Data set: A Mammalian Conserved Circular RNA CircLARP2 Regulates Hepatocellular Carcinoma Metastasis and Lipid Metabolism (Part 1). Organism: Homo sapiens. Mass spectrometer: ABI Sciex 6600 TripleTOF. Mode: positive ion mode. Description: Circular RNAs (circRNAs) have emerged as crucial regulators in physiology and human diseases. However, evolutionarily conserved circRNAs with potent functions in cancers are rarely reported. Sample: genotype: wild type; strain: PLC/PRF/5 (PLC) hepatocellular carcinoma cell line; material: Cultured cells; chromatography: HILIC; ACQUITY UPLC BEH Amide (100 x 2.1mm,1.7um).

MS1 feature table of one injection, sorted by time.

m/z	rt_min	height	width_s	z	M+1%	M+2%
1062.702	5.24	2.6e3	8	-	-	-
867.478	5.24	2.6e3	9	-	-	-
1197.003	5.24	2.3e3	7	-	-	-
881.263	5.24	2.2e3	4	2	55	-
1173.029	5.25	1.3e4	9	-	-	-
1116.696	5.25	1.3e4	8	-	-	-
773.496	5.25	1.0e4	16	1	11	-
764.022	5.25	8.4e3	12	1	29	-
1060.505	5.25	6.4e3	17	1	22	-
897.687	5.25	5.5e3	8	-	-	-
1015.340	5.25	2.6e3	5	-	-	-
841.385	5.25	2.2e3	8	-	-	-
1069.677	5.25	2.2e3	9	3	124	-
1142.009	5.26	9.2e3	15	1	38	-
844.524	5.26	8.9e3	9	-	-	-
595.152	5.26	8.2e3	12	1	41	-
1008.526	5.26	7.8e3	11	-	-	-
980.020	5.26	7.5e3	5	-	-	-
758.650	5.26	6.0e3	9	-	-	-
558.047	5.26	5.7e3	5	-	-	-
1183.510	5.26	5.3e3	15	-	-	-
1097.025	5.26	4.3e3	7	-	-	-
1020.006	5.26	4.0e3	16	-	-	-
1179.353	5.26	3.1e3	10	-	-	-
870.690	5.26	2.6e3	8	-	-	-
336.042	5.26	2.5e3	3	-	-	-
1097.354	5.26	2.4e3	8	-	-	-
933.503	5.26	2.3e3	8	-	-	-
640.043	5.26	2.1e3	3	-	-	-
682.018	5.27	1.4e4	10	1	14	-
353.003	5.27	9.2e3	15	1	12	-
762.516	5.27	7.3e3	6	-	-	-
758.638	5.27	5.2e3	8	1	58	-
500.985	5.27	4.6e3	9	-	-	-
476.042	5.27	3.4e3	7	-	-	-
233.064	5.27	3.0e3	3	-	-	-
837.002	5.27	2.0e3	4	-	-	-
804.010	5.27	2.0e3	7	-	-	-
1183.010	5.28	7.9e3	15	1	45	-
676.900	5.28	7.0e3	13	-	-	-
436.004	5.28	5.1e3	9	1	23	-
722.049	5.28	2.7e3	6	-	-	-
254.979	5.28	2.6e3	9	-	-	-
871.992	5.28	2.1e3	16	-	-	-
1019.001	5.29	1.4e4	15	-	-	-
1060.010	5.29	1.3e4	8	1	38	-
1101.000	5.29	9.1e3	9	2	71	-
1142.514	5.29	5.8e3	8	1	29	-
609.992	5.29	5.2e3	5	-	-	-
595.972	5.29	3.9e3	12	-	-	-
519.011	5.29	3.4e3	11	-	-	-
572.057	5.29	3.2e3	7	-	-	-
1146.975	5.29	3.0e3	15	-	-	-
912.997	5.29	2.6e3	15	-	-	-
800.971	5.29	2.0e3	5	-	-	-
1077.009	5.29	2.0e3	7	-	-	-
650.987	5.30	3.4e3	5	-	-	-
664.991	5.30	3.2e3	12	-	-	-
786.984	5.30	3.0e3	13	-	-	-
639.007	5.30	2.6e3	4	-	-	-
995.007	5.30	2.5e3	6	-	-	-
1196.991	5.30	2.4e3	18	-	-	-
707.987	5.30	2.3e3	6	-	-	-
162.047	5.30	2.2e3	8	-	-	-
892.008	5.31	3.7e3	6	-	-	-
104.671	5.31	2.8e3	11	-	-	-
286.971	5.31	2.6e3	3	-	-	-
1036.019	5.31	2.0e3	4	-	-	-
272.005	5.32	4.2e3	7	-	-	-
856.008	5.32	4.0e3	8	-	-	-
666.989	5.32	2.6e3	9	-	-	-
1097.681	5.32	2.2e3	9	-	-	-
1102.023	5.33	3.0e3	5	-	-	-
514.406	5.33	2.9e3	2	-	-	-
1143.004	5.33	2.9e3	11	-	-	-
106.996	5.33	2.6e3	15	-	-	-
809.996	5.33	1.9e3	5	-	-	-
543.974	5.33	1.8e3	8	-	-	-
582.991	5.34	3.0e3	14	-	-	-
677.974	5.34	2.3e3	2	-	-	-
696.984	5.35	3.2e3	10	-	-	-
830.991	5.35	3.0e3	12	-	-	-
1015.001	5.35	2.9e3	6	-	-	-
614.979	5.35	1.9e3	13	-	-	-
1113.988	5.36	1.4e4	17	-	-	-
978.500	5.36	9.0e3	5	-	-	-
829.000	5.36	3.6e3	10	-	-	-
418.989	5.36	3.0e3	12	-	-	-
1064.968	5.36	2.4e3	19	-	-	-
219.034	5.36	2.3e3	3	-	-	-
760.023	5.36	2.2e3	4	-	-	-
629.045	5.36	2.1e3	3	-	-	-
937.501	5.37	9.3e3	15	-	-	-
1019.496	5.37	7.5e3	7	-	-	-
636.968	5.37	4.5e3	6	-	-	-
485.986	5.37	4.2e3	7	-	-	-
595.965	5.37	3.3e3	5	-	-	-
1154.491	5.37	2.9e3	9	-	-	-
596.017	5.37	2.9e3	5	-	-	-
1097.517	5.37	2.0e3	3	-	-	-
691.492	5.38	9.5e3	15	2	49	-
513.400	5.38	7.4e3	5	-	-	-
1101.506	5.38	5.5e3	6	-	-	-
773.994	5.38	4.3e3	5	-	-	-
432.015	5.38	3.7e3	4	-	-	-
789.987	5.38	3.3e3	4	-	-	-
514.016	5.38	3.2e3	6	-	-	-
449.978	5.38	3.1e3	14	-	-	-
298.025	5.38	2.9e3	5	-	-	-
1184.014	5.38	2.7e3	5	-	-	-
990.988	5.38	2.5e3	8	-	-	-
584.982	5.38	2.3e3	11	-	-	-
609.997	5.38	2.3e3	4	-	-	-
544.027	5.38	1.9e3	4	-	-	-
850.997	5.38	1.9e3	4	2	65	-
568.490	5.39	1.1e4	17	2	41	-
732.499	5.39	1.1e4	8	-	-	-
1072.484	5.39	4.7e3	6	-	-	-
1125.467	5.39	4.1e3	5	-	-	-
600.019	5.39	3.7e3	4	-	-	-
736.962	5.39	2.8e3	10	-	-	-
252.105	5.39	2.8e3	10	-	-	-
582.999	5.39	2.6e3	11	-	-	-
718.983	5.39	2.2e3	5	-	-	-
1086.951	5.39	2.1e3	7	-	-	-
458.968	5.39	1.9e3	9	-	-	-
609.495	5.40	7.8e3	7	-	-	-
949.484	5.40	5.4e3	7	-	-	-
704.979	5.40	5.2e3	9	1	21	-
1114.989	5.40	4.9e3	17	1	28	-
500.992	5.40	4.9e3	18	1	21	-
1153.989	5.40	4.8e3	7	1	35	-
508.985	5.40	4.2e3	6	-	-	-
286.968	5.40	3.6e3	7	-	-	-
774.006	5.40	2.9e3	8	-	-	-
900.967	5.40	2.8e3	5	-	-	-
572.956	5.40	2.8e3	10	-	-	-
494.032	5.40	2.7e3	9	-	-	-
862.995	5.40	2.5e3	7	1	70	-
778.984	5.40	2.4e3	8	-	-	-
62.981	5.40	2.2e3	15	-	-	-
345.014	5.40	1.9e3	12	-	-	-
293.961	5.42	7.9e3	10	1	23	-
1071.984	5.42	7.8e3	7	1	28	-
1136.953	5.42	7.7e3	6	1	24	-
785.478	5.42	6.3e3	7	-	-	-
897.001	5.42	6.2e3	16	-	-	-
826.477	5.42	6.0e3	7	2	50	-
226.045	5.42	5.8e3	12	-	-	-
375.964	5.42	5.4e3	9	-	-	-
1031.488	5.42	5.1e3	6	-	-	-
1165.964	5.42	4.8e3	4	1	37	-
575.972	5.42	4.0e3	6	-	-	-
1113.481	5.42	3.7e3	7	-	-	-
792.965	5.42	3.4e3	7	-	-	-
390.051	5.42	3.4e3	18	-	-	-
874.977	5.42	3.2e3	5	-	-	-
282.977	5.42	3.2e3	12	-	-	-
340.070	5.42	3.2e3	11	-	-	-
572.062	5.42	3.1e3	10	-	-	-
818.968	5.42	3.0e3	7	-	-	-
664.996	5.42	2.9e3	9	-	-	-
490.952	5.42	2.5e3	9	-	-	-
1168.960	5.42	2.4e3	7	-	-	-
1195.484	5.42	2.4e3	7	-	-	-
204.965	5.42	2.3e3	12	-	-	-
821.987	5.42	2.1e3	6	-	-	-
528.981	5.42	2.1e3	10	-	-	-
582.988	5.42	2.1e3	5	-	-	-
993.005	5.42	2.0e3	17	-	-	-
696.994	5.42	1.9e3	7	-	-	-
825.977	5.43	1.5e4	8	1	21	-
907.978	5.43	1.2e4	8	1	22	-
989.983	5.43	8.3e3	9	2	62	-
1054.941	5.43	8.3e3	7	1	33	14
1083.964	5.43	5.9e3	7	1	28	-
527.486	5.43	5.5e3	14	2	62	-
908.485	5.43	5.3e3	7	-	-	-
1124.964	5.43	4.8e3	7	1	36	-
312.040	5.43	3.2e3	7	-	-	-
1084.471	5.43	2.9e3	7	-	-	-
1128.964	5.43	2.4e3	7	-	-	-
698.980	5.43	2.1e3	9	-	-	-
956.980	5.43	2.1e3	8	-	-	-
960.962	5.44	7.3e3	5	1	27	-
878.962	5.44	6.6e3	5	-	-	-
450.978	5.44	3.4e3	9	-	-	-
879.460	5.44	3.4e3	5	-	-	-
838.456	5.44	3.4e3	5	-	-	-
1002.466	5.44	3.3e3	6	2	66	-
739.981	5.44	3.0e3	7	-	-	-
508.990	5.44	2.8e3	8	-	-	-
742.962	5.44	2.7e3	7	-	-	-
1166.472	5.44	2.6e3	5	-	-	-
780.985	5.44	2.2e3	7	-	-	-
906.963	5.44	2.0e3	5	-	-	-
915.965	5.44	2.0e3	4	-	-	-
144.984	5.45	1.3e4	12	-	-	-
632.954	5.45	8.1e3	3	-	-	-
366.974	5.45	7.4e3	6	-	-	-
